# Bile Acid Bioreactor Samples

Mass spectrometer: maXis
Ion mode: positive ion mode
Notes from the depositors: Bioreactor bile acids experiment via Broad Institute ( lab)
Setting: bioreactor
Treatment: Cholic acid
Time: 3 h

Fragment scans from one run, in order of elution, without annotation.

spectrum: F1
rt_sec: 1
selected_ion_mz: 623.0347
MZ: [289.9426, 331.9550, 351.9605, 373.9645, 393.9699, 413.9773, 415.9733, 455.9862, 457.9823, 475.9925, 477.9895, 478.9876, 540.0070, 541.0099, 558.0168, 623.0321]
h: [55, 94, 68, 41, 184, 126, 135, 157, 61, 210, 390, 51, 992, 123, 302, 999]

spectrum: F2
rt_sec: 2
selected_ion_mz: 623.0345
MZ: [287.9481, 289.9430, 331.9539, 351.9622, 393.9709, 413.9760, 415.9726, 455.9866, 457.9826, 475.9951, 477.9901, 478.9856, 540.0060, 541.0095, 558.0167, 559.0188, 623.0323]
h: [36, 50, 105, 74, 189, 115, 122, 152, 48, 164, 297, 37, 845, 97, 265, 39, 999]

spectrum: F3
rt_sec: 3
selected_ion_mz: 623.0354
MZ: [289.9419, 309.9505, 331.9545, 351.9584, 353.9554, 393.9715, 395.9656, 413.9756, 415.9746, 455.9868, 457.9829, 475.9933, 477.9903, 478.9900, 540.0065, 541.0075, 558.0178, 623.0317]
h: [53, 39, 81, 58, 47, 174, 41, 144, 105, 178, 43, 182, 379, 48, 900, 108, 296, 999]

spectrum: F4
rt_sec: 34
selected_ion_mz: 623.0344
MZ: [125.9910, 289.9442, 291.9389, 331.9543, 351.9594, 393.9700, 395.9631, 413.9754, 415.9713, 455.9867, 457.9849, 475.9928, 477.9904, 478.9887, 540.0060, 541.0093, 558.0168, 623.0312]
h: [38, 52, 43, 93, 80, 170, 39, 119, 146, 177, 70, 188, 392, 44, 945, 121, 277, 999]

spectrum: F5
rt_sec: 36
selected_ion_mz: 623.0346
MZ: [289.9420, 331.9538, 351.9597, 353.9540, 393.9703, 395.9678, 413.9753, 415.9735, 455.9879, 457.9822, 475.9930, 477.9895, 478.9870, 540.0059, 541.0076, 558.0156, 623.0312]
h: [48, 94, 66, 47, 178, 39, 124, 135, 189, 66, 244, 336, 45, 889, 120, 281, 999]

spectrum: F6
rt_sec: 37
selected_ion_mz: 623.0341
MZ: [269.9390, 289.9407, 331.9517, 351.9581, 353.9538, 393.9709, 395.9662, 413.9759, 415.9704, 455.9870, 475.9927, 477.9887, 478.9867, 540.0057, 541.0094, 558.0180, 559.0236, 623.0324]
h: [39, 46, 99, 70, 55, 176, 40, 133, 161, 193, 208, 404, 53, 898, 96, 311, 42, 999]

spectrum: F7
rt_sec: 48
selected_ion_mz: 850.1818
MZ: [86.0964, 229.1543, 230.1556, 231.1693, 622.0263]
h: [67, 999, 189, 392, 74]

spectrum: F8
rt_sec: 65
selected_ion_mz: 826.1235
MZ: [188.0704, 189.0731, 205.0962, 622.0298, 623.0329]
h: [507, 100, 192, 999, 177]

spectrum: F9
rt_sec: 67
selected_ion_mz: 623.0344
MZ: [289.9397, 331.9562, 351.9592, 393.9691, 413.9752, 415.9738, 455.9871, 457.9857, 475.9944, 477.9900, 478.9824, 540.0070, 541.0096, 558.0160, 623.0319]
h: [41, 54, 78, 134, 108, 111, 138, 55, 157, 372, 41, 854, 84, 283, 999]

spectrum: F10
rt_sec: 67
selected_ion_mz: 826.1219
MZ: [188.0710, 189.0734, 205.0975, 622.0292, 623.0308]
h: [440, 52, 134, 999, 128]

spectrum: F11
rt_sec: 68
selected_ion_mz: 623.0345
MZ: [329.9582, 331.9516, 351.9598, 353.9544, 393.9714, 413.9750, 415.9727, 455.9856, 457.9816, 475.9921, 477.9895, 478.9885, 540.0052, 541.0100, 558.0179, 623.0327]
h: [49, 100, 66, 48, 220, 151, 152, 189, 71, 203, 415, 52, 982, 118, 333, 999]

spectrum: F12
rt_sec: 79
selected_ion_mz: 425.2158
MZ: [130.0527, 147.0772, 148.0632, 157.1355, 195.0751, 203.0978, 217.1176, 244.1296, 314.1689, 315.1709]
h: [66, 211, 44, 97, 42, 82, 111, 999, 93, 45]

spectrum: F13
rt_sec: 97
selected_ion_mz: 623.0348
MZ: [289.9416, 331.9552, 351.9597, 353.9564, 373.9636, 393.9709, 413.9795, 415.9731, 455.9877, 457.9837, 475.9935, 477.9895, 540.0061, 541.0072, 558.0153, 623.0311]
h: [45, 102, 81, 47, 41, 240, 130, 145, 155, 55, 243, 419, 999, 110, 307, 788]

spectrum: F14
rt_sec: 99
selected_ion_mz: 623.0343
MZ: [289.9428, 291.9389, 331.9534, 351.9608, 352.9445, 393.9702, 413.9788, 415.9737, 455.9883, 457.9826, 475.9928, 477.9889, 478.9919, 540.0063, 541.0060, 558.0159, 559.0197, 623.0303]
h: [61, 42, 113, 74, 44, 187, 127, 132, 168, 71, 210, 392, 49, 999, 123, 339, 40, 990]

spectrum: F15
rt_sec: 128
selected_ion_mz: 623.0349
MZ: [269.9366, 289.9417, 291.9404, 331.9553, 351.9595, 393.9708, 413.9758, 415.9721, 416.9586, 455.9878, 457.9886, 475.9938, 477.9886, 478.9828, 540.0061, 541.0068, 558.0161, 623.0309]
h: [55, 50, 40, 59, 85, 198, 160, 143, 40, 178, 54, 190, 342, 42, 994, 107, 324, 999]

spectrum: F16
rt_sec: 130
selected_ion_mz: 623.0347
MZ: [269.9358, 289.9434, 291.9390, 331.9539, 351.9604, 353.9556, 393.9703, 413.9778, 415.9739, 455.9885, 457.9841, 475.9941, 477.9889, 478.9875, 540.0059, 541.0083, 558.0155, 559.0208, 623.0320]
h: [42, 48, 61, 107, 84, 54, 229, 142, 150, 179, 52, 239, 378, 45, 999, 146, 314, 57, 977]

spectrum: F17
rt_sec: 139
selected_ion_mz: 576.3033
MZ: [110.0721, 155.0880, 183.1488, 199.1093, 203.0979, 213.1209, 217.1297, 218.1252, 227.1041, 235.1221, 244.1297, 245.1289, 246.1308, 266.1238, 267.1271, 296.1589, 314.1703, 315.1739, 331.1609, 350.2069, 363.1801, 420.2191, 428.2140, 429.2179, 470.2535, 500.2357, 573.3141, 576.2956]
h: [45, 43, 49, 43, 54, 92, 295, 45, 66, 58, 47, 144, 55, 151, 46, 48, 999, 238, 180, 56, 121, 45, 278, 106, 46, 50, 66, 102]

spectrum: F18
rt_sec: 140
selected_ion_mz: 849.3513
MZ: [183.1452, 197.1357, 213.0878, 215.1397, 216.1036, 229.0994, 229.1551, 230.1572, 231.1044, 242.1452, 245.0777, 246.0786, 247.0825, 262.1016, 346.1223, 358.1595, 375.1866, 431.2095, 459.2005, 475.1673, 476.1622, 504.2166, 570.2690, 588.2531, 589.2605, 698.3158, 716.3071, 849.3478]
h: [100, 70, 84, 131, 66, 65, 999, 268, 203, 149, 316, 89, 78, 442, 83, 186, 124, 66, 134, 472, 117, 78, 76, 394, 125, 69, 162, 323]

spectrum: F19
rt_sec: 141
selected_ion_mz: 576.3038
MZ: [110.0716, 217.1185, 235.1184, 245.1271, 266.1251, 314.1714, 315.1756, 331.1580, 363.1791, 428.2131, 573.3110, 576.2956]
h: [46, 302, 60, 117, 182, 999, 195, 40, 91, 62, 87, 72]

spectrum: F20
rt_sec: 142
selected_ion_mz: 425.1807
MZ: [84.0429, 86.0988, 101.0722, 102.0576, 130.0524, 134.0439, 140.0689, 162.0655, 181.0570, 185.0967, 192.1048, 203.0994, 215.1409, 217.0803, 227.0667, 227.1153, 231.0973, 238.0902, 242.1472, 244.1257, 245.0748, 310.1006, 312.1483, 314.1768, 345.0882, 346.1266, 347.1312, 381.2123]
h: [90, 117, 158, 71, 117, 332, 124, 80, 82, 74, 89, 222, 999, 81, 138, 92, 302, 77, 87, 113, 563, 119, 97, 70, 71, 426, 139, 80]

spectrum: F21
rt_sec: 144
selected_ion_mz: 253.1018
MZ: [81.0458, 93.0429, 94.0675, 96.0434, 103.0552, 110.0158, 110.0725, 111.0735, 122.0723, 123.0177, 137.0239, 138.0392, 146.0938, 151.0486, 162.1019, 163.9409, 164.0536, 165.0584, 166.0672, 167.0669, 175.1256, 176.1188, 191.1166, 210.0591, 211.0554, 212.0577]
h: [48, 89, 62, 64, 88, 45, 521, 69, 69, 48, 48, 46, 54, 95, 50, 49, 653, 160, 60, 58, 98, 48, 55, 999, 61, 98]

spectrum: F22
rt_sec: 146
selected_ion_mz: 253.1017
MZ: [83.0611, 85.0483, 91.0506, 93.0447, 110.0733, 111.0265, 112.0320, 120.0791, 133.0853, 134.0685, 139.0444, 150.0404, 155.9688, 164.0517, 165.0591, 166.0646, 176.0614, 210.0595, 211.0667, 217.1061]
h: [146, 47, 41, 72, 207, 46, 40, 65, 56, 41, 93, 95, 47, 595, 221, 85, 43, 999, 88, 42]

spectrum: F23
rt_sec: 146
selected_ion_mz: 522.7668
MZ: [84.0822, 86.0981, 129.1008, 131.1174, 148.0601, 157.0975, 167.0819, 185.0925, 197.1288, 203.1037, 215.1396, 225.1237, 235.0942, 239.1466, 240.1341, 242.1507, 245.0757, 258.1431, 314.1344, 332.1449, 333.1489, 344.1470, 373.1712, 431.2093, 444.2448, 472.2370, 473.2461]
h: [58, 90, 44, 120, 239, 121, 40, 340, 43, 42, 41, 70, 409, 66, 57, 297, 73, 44, 152, 999, 100, 62, 104, 59, 78, 220, 62]

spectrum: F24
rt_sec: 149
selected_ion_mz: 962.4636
MZ: [118.0807, 215.1370, 266.1819, 288.1878, 311.0851, 314.1773, 419.1927, 508.2515, 509.1267, 509.2531, 529.1866, 532.2026, 564.1843, 600.2800, 603.3138, 696.2422, 712.2265, 785.4621, 912.3177]
h: [60, 111, 63, 60, 65, 51, 67, 999, 123, 227, 51, 82, 60, 53, 51, 52, 60, 65, 52]

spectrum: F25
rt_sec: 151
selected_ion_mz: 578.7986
MZ: [126.0545, 199.1070, 203.1001, 215.1378, 217.1184, 218.1233, 226.1160, 229.1566, 230.1123, 235.1176, 244.1299, 245.1275, 249.0935, 266.1244, 280.1246, 314.1712, 315.1703, 330.1989, 354.1775, 363.1747, 428.2151, 429.2161, 469.2072, 574.3077, 576.2913, 577.2647, 578.7982]
h: [61, 63, 47, 47, 999, 121, 44, 71, 46, 117, 51, 78, 43, 56, 43, 346, 91, 54, 45, 45, 76, 49, 54, 53, 88, 48, 77]

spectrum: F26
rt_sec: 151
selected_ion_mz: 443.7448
MZ: [110.0696, 126.0576, 129.1012, 155.0931, 169.1326, 181.0956, 183.1147, 183.1487, 185.0930, 185.1235, 187.1088, 198.0854, 201.1262, 209.0913, 211.1335, 213.1200, 217.1180, 219.1339, 225.1272, 226.1132, 229.1547, 235.1185, 236.1198, 276.1045, 314.1709, 322.1805, 363.1772, 391.1732]
h: [218, 131, 118, 157, 171, 169, 152, 220, 110, 111, 115, 102, 115, 161, 126, 180, 999, 161, 128, 175, 102, 719, 167, 136, 621, 157, 458, 141]

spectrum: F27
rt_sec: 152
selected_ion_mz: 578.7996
MZ: [217.1177, 218.1234, 227.1095, 245.1295, 314.1697, 332.1399, 354.1788, 576.2927, 578.7961]
h: [999, 106, 43, 59, 227, 41, 77, 87, 108]

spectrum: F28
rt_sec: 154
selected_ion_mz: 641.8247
MZ: [126.0511, 129.1031, 181.1035, 197.1210, 203.0957, 217.1179, 235.1181, 244.1292, 259.0856, 262.1044, 269.1080, 270.1127, 314.1708, 315.1733, 316.1736, 318.1760, 355.1258, 363.1779, 397.1717, 398.1704, 427.2502, 471.2418, 485.7362, 524.3159, 534.2668, 573.3165, 641.8293]
h: [54, 53, 41, 51, 51, 242, 55, 105, 42, 81, 147, 52, 999, 175, 79, 51, 42, 95, 138, 50, 51, 60, 62, 68, 59, 41, 86]

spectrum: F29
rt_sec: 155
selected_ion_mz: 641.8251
MZ: [217.1152, 269.1056, 314.1712, 315.1747, 397.1667, 573.3148, 641.8160]
h: [171, 141, 999, 134, 88, 72, 47]

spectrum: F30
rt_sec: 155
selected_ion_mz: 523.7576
MZ: [133.0610, 183.1509, 199.1088, 217.1180, 218.1228, 244.1269, 245.1142, 314.1706, 315.1714, 463.2330]
h: [63, 61, 66, 999, 95, 72, 110, 716, 115, 57]

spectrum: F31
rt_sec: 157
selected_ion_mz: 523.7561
MZ: [133.0609, 183.1499, 199.1063, 211.1460, 217.1178, 218.1249, 244.0934, 244.1308, 245.1124, 314.1719, 315.1726, 472.2754, 490.2862]
h: [89, 51, 63, 43, 999, 84, 84, 109, 86, 254, 50, 44, 47]

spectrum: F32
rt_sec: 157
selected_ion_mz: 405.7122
MZ: [84.0432, 102.0586, 110.0723, 112.0882, 120.0834, 129.1029, 130.0858, 136.0746, 138.0813, 147.0456, 147.0789, 148.0550, 170.0636, 189.0889, 195.0681, 197.1388, 199.1182, 201.1225, 207.1288, 217.1410, 227.1047, 240.1329, 244.1290, 257.0974, 257.1614, 260.1982, 264.1282, 292.1462]
h: [114, 70, 122, 78, 160, 242, 89, 999, 87, 216, 164, 91, 72, 87, 82, 92, 74, 72, 83, 80, 224, 197, 531, 72, 81, 78, 70, 87]

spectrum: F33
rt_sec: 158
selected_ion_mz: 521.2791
MZ: [129.1023, 133.0611, 199.1090, 201.1246, 217.1178, 218.1227, 229.1164, 244.0920, 244.1274, 245.1120, 246.1137, 247.1202, 259.0925, 314.1719, 358.1657, 443.2127]
h: [74, 63, 47, 242, 999, 78, 278, 89, 134, 540, 43, 49, 58, 63, 60, 114]

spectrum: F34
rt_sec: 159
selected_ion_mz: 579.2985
MZ: [86.0964, 104.0532, 148.0594, 173.1233, 195.1100, 201.1216, 203.0999, 217.1189, 218.1245, 239.1331, 245.1185, 249.1388, 266.1241, 273.1152, 314.1706, 315.1759, 316.1694, 330.1718, 331.1626, 332.1449, 363.1799, 429.2159, 500.2367, 550.2586, 576.2853, 576.7949, 577.2830, 579.3048]
h: [101, 84, 62, 63, 101, 119, 75, 889, 142, 63, 74, 62, 96, 69, 999, 153, 108, 80, 63, 74, 136, 97, 68, 141, 183, 61, 90, 81]

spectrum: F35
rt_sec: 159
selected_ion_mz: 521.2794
MZ: [86.0966, 129.1026, 133.0626, 136.0757, 199.1071, 201.1236, 217.1186, 218.1244, 229.1184, 231.0941, 242.1870, 244.0932, 244.1322, 245.1118, 246.1175, 259.0918, 314.1703, 346.1642, 358.1589, 443.2124]
h: [47, 222, 118, 44, 76, 305, 999, 65, 300, 68, 58, 114, 74, 592, 61, 60, 83, 51, 54, 131]

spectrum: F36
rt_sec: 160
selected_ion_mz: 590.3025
MZ: [86.0989, 132.1068, 183.1492, 201.1226, 212.1447, 215.1379, 217.1194, 219.0788, 227.0700, 229.1514, 230.1150, 244.1323, 244.1657, 246.1481, 257.1646, 260.0895, 294.1158, 314.1698, 315.1735, 342.1659, 343.1996, 344.1305, 344.1871, 348.1761, 363.1764, 372.1878, 390.2106, 590.2998]
h: [124, 98, 206, 174, 139, 118, 542, 133, 107, 133, 110, 296, 105, 117, 117, 123, 100, 999, 208, 129, 761, 172, 119, 98, 103, 145, 134, 129]

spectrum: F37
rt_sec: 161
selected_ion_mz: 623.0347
MZ: [185.0931, 331.9554, 351.9561, 393.9699, 413.9783, 415.9709, 455.9833, 457.9875, 475.9937, 477.9886, 540.0064, 541.0079, 558.0154, 623.0314]
h: [44, 76, 40, 158, 113, 111, 126, 44, 160, 342, 779, 97, 201, 999]

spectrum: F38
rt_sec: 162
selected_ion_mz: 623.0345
MZ: [217.1172, 289.9417, 331.9537, 333.9503, 351.9596, 393.9704, 413.9745, 415.9733, 437.2003, 455.9910, 457.9812, 475.9926, 477.9887, 478.9914, 540.0054, 541.0073, 558.0155, 623.0311]
h: [56, 55, 91, 50, 85, 149, 100, 106, 63, 162, 45, 143, 340, 50, 871, 93, 304, 999]

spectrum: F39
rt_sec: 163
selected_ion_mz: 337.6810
MZ: [130.0490, 136.0766, 143.1174, 144.1214, 147.0757, 148.0803, 171.1127, 227.1034, 233.1282, 234.1310, 244.1287, 245.1311, 261.1219]
h: [235, 184, 539, 58, 522, 44, 97, 200, 470, 71, 999, 152, 195]

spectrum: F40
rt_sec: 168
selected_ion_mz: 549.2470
MZ: [101.0729, 147.0760, 183.1492, 195.0752, 203.1044, 209.0977, 211.1450, 227.1023, 229.1548, 230.1588, 241.0825, 243.1081, 244.0913, 244.1289, 245.0761, 258.1083, 310.2095, 316.1867, 369.1422, 419.1936, 440.2490, 483.1844, 484.1701, 500.2071, 501.1930, 547.2492]
h: [73, 62, 168, 82, 41, 45, 315, 48, 990, 138, 122, 59, 82, 999, 45, 79, 100, 82, 136, 43, 40, 55, 44, 44, 43, 164]

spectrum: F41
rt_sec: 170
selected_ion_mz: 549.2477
MZ: [147.0759, 183.1492, 211.1431, 229.1551, 230.1581, 241.0814, 244.0936, 244.1295, 310.2115, 343.1992, 369.1416, 440.2487]
h: [58, 77, 156, 451, 72, 60, 45, 999, 65, 47, 78, 41]

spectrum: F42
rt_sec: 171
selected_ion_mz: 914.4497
MZ: [129.1003, 201.0891, 217.1188, 229.1581, 244.1270, 312.1899, 330.1977, 337.1533, 343.1533, 344.1848, 355.1661, 428.2103, 438.1980, 456.2085, 469.2823, 553.2735, 567.2443, 569.2856, 585.2507, 585.3149, 586.2535, 654.3244, 670.3407, 671.3374, 698.3339, 699.3381, 700.3472, 914.4465]
h: [28, 30, 62, 51, 52, 25, 48, 25, 27, 58, 65, 34, 29, 55, 27, 31, 41, 27, 75, 27, 26, 30, 135, 30, 566, 145, 47, 999]

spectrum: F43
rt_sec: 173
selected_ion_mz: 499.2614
MZ: [110.0715, 191.0840, 199.1083, 217.1185, 218.1201, 266.1223, 296.1593, 314.1705, 315.1728, 328.6782, 339.2009, 346.1508, 347.1509, 363.1785, 446.2152, 447.2144, 474.2094, 475.2121]
h: [71, 41, 87, 957, 90, 121, 151, 999, 134, 46, 45, 196, 55, 216, 194, 46, 773, 196]

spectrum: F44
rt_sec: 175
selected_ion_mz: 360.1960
MZ: [104.0523, 120.0817, 121.0772, 146.0582, 153.1022, 167.0856, 181.0989, 183.1508, 196.1077, 217.1334, 229.1560, 230.1598]
h: [181, 138, 41, 40, 66, 41, 100, 131, 63, 42, 999, 70]

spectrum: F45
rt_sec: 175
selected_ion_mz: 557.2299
MZ: [120.0799, 128.1037, 136.0784, 173.1291, 174.1293, 183.1484, 201.1236, 211.1431, 213.1240, 215.1372, 217.1219, 219.0758, 229.1175, 230.1117, 231.1020, 244.1300, 245.1129, 246.1174, 247.0803, 261.0900, 283.1478, 376.1211]
h: [55, 59, 100, 679, 79, 47, 228, 43, 56, 54, 86, 69, 67, 107, 50, 115, 999, 92, 52, 42, 118, 47]

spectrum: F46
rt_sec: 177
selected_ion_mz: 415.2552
MZ: [87.0412, 89.0608, 110.0707, 112.1107, 116.0698, 120.0822, 129.1013, 130.0888, 132.0825, 133.0852, 144.0779, 147.1092, 158.1149, 173.0928, 173.1265, 177.1096, 183.1463, 187.0697, 198.0766, 207.1237, 227.1007, 239.1461, 243.1095, 244.0624, 244.1687, 273.1234, 290.1624, 298.0840]
h: [136, 999, 200, 97, 86, 103, 155, 78, 97, 857, 102, 140, 94, 92, 113, 261, 134, 86, 106, 102, 108, 105, 89, 80, 163, 86, 87, 119]

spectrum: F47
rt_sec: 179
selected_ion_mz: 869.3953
MZ: [227.0997, 230.1138, 296.1268, 296.1609, 324.1548, 325.1555, 329.1842, 347.1890, 348.1802, 393.1766, 409.2440, 437.2368, 494.2215, 522.2178, 523.2198, 551.2801, 597.3229, 607.3067, 635.3035, 636.3047, 637.3073, 653.3155, 670.3392, 671.3334, 672.3265, 850.3851, 851.3906, 852.3710]
h: [97, 108, 161, 150, 590, 105, 100, 129, 106, 143, 131, 294, 119, 999, 247, 163, 95, 173, 570, 222, 88, 103, 433, 310, 94, 118, 141, 80]

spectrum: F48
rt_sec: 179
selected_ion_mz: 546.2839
MZ: [102.0569, 116.0715, 136.0764, 143.1170, 155.0811, 171.0748, 183.1495, 184.1529, 197.0925, 211.1432, 215.1383, 219.0799, 233.1287, 234.1305, 245.1170, 261.1236, 262.1262, 279.1342, 300.1915, 376.1891]
h: [43, 85, 105, 61, 51, 87, 208, 40, 110, 102, 197, 71, 999, 115, 56, 410, 44, 238, 48, 60]

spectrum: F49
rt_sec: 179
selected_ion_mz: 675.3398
MZ: [147.0747, 169.1342, 197.1274, 201.1255, 207.1113, 217.1327, 226.1185, 227.1037, 229.1173, 229.1519, 230.1090, 235.1039, 244.1287, 244.1667, 245.1279, 261.1201, 314.1673, 326.1708, 327.1765, 332.1602, 333.1628, 428.2124, 441.2340, 442.2363, 504.2441, 527.2831, 560.2706, 675.3376]
h: [134, 379, 290, 168, 164, 290, 110, 324, 111, 122, 264, 121, 999, 117, 284, 203, 140, 681, 138, 177, 133, 114, 411, 111, 177, 101, 135, 125]

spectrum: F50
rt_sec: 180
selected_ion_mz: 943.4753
MZ: [186.1253, 214.1201, 217.1164, 230.1151, 284.1252, 311.1757, 326.2047, 369.2102, 397.2055, 398.2121, 399.2163, 496.2721, 497.2346, 497.2900, 498.2314, 610.3178, 611.3264, 625.3176, 626.3229, 709.3912, 710.3883, 730.3605, 731.3638, 732.3652, 838.4221, 839.4234, 943.4773]
h: [56, 128, 64, 134, 200, 50, 40, 42, 291, 112, 42, 206, 119, 57, 57, 173, 98, 166, 86, 159, 71, 999, 321, 102, 167, 59, 650]

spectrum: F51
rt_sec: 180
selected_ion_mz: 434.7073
MZ: [84.0815, 120.0631, 126.0549, 148.0626, 159.0800, 171.0779, 176.1085, 195.1122, 196.1191, 197.1280, 199.0665, 199.1085, 200.0555, 201.1175, 213.1252, 216.0984, 217.0826, 226.1201, 227.1038, 229.1522, 244.1294, 278.1120, 296.1226, 296.1596, 324.1542, 327.1616, 334.1776, 340.1613]
h: [171, 194, 480, 170, 178, 445, 190, 433, 186, 265, 344, 283, 242, 176, 303, 181, 369, 325, 999, 202, 282, 240, 451, 267, 919, 260, 304, 197]
